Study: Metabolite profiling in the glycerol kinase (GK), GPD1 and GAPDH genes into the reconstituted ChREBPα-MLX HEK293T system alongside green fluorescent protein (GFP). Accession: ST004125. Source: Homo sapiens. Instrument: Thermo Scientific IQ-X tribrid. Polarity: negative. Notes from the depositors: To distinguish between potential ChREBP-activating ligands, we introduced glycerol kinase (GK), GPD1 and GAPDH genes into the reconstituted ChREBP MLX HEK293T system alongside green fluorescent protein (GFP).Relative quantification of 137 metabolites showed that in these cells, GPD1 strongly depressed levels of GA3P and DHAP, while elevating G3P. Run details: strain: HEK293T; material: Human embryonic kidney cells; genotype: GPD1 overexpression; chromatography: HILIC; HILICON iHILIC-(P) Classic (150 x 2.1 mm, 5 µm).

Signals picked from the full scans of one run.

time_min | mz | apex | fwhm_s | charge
17.43 | 178.840 | 1.4e4 | 134 | -
17.45 | 94.993 | 2.1e5 | 7 | -
17.45 | 74.025 | 1.5e5 | 158 | -
17.45 | 116.035 | 3.4e4 | 156 | -
17.45 | 101.061 | 2.2e4 | 160 | -
17.48 | 124.040 | 4.3e4 | 55 | -
17.48 | 113.036 | 2.2e4 | 158 | -
17.51 | 88.040 | 2.4e5 | 20 | -
17.53 | 99.020 | 1.7e4 | 160 | -
17.56 | 90.028 | 1.0e5 | 80 | -
17.56 | 100.040 | 3.4e4 | 101 | -
17.62 | 90.971 | 3.2e4 | 80 | -
17.62 | 120.972 | 2.6e4 | 158 | -
17.64 | 88.040 | 2.4e5 | 5 | -
17.64 | 134.047 | 1.7e5 | 73 | -
17.64 | 121.029 | 7.0e4 | 160 | -
17.64 | 98.967 | 6.7e4 | 39 | -
17.64 | 237.124 | 4.9e4 | 155 | -
17.64 | 116.928 | 4.6e4 | 21 | -
17.64 | 127.015 | 3.8e4 | 156 | -
17.64 | 96.977 | 3.6e4 | 93 | -
17.64 | 117.019 | 2.5e4 | 158 | -
17.64 | 180.840 | 2.2e4 | 155 | -
17.67 | 112.986 | 7.8e4 | 23 | -
17.67 | 194.906 | 5.7e4 | 129 | -
17.67 | 126.031 | 5.6e4 | 29 | -
17.67 | 115.040 | 2.6e4 | 158 | -
17.67 | 125.035 | 1.6e4 | 160 | -
17.70 | 88.040 | 2.4e5 | 28 | -
17.70 | 80.965 | 8.3e4 | 158 | -
17.70 | 82.030 | 4.2e4 | 160 | -
17.70 | 169.098 | 3.9e4 | 155 | -
17.70 | 114.020 | 1.9e4 | 156 | -
17.72 | 102.056 | 5.3e4 | 161 | -
17.72 | 110.025 | 2.5e4 | 156 | -
17.75 | 166.054 | 4.3e4 | 155 | -
17.75 | 94.030 | 2.4e4 | 158 | -
17.81 | 112.986 | 7.7e4 | 15 | 1
17.81 | 75.009 | 3.5e4 | 156 | -
17.81 | 129.056 | 2.6e4 | 156 | -
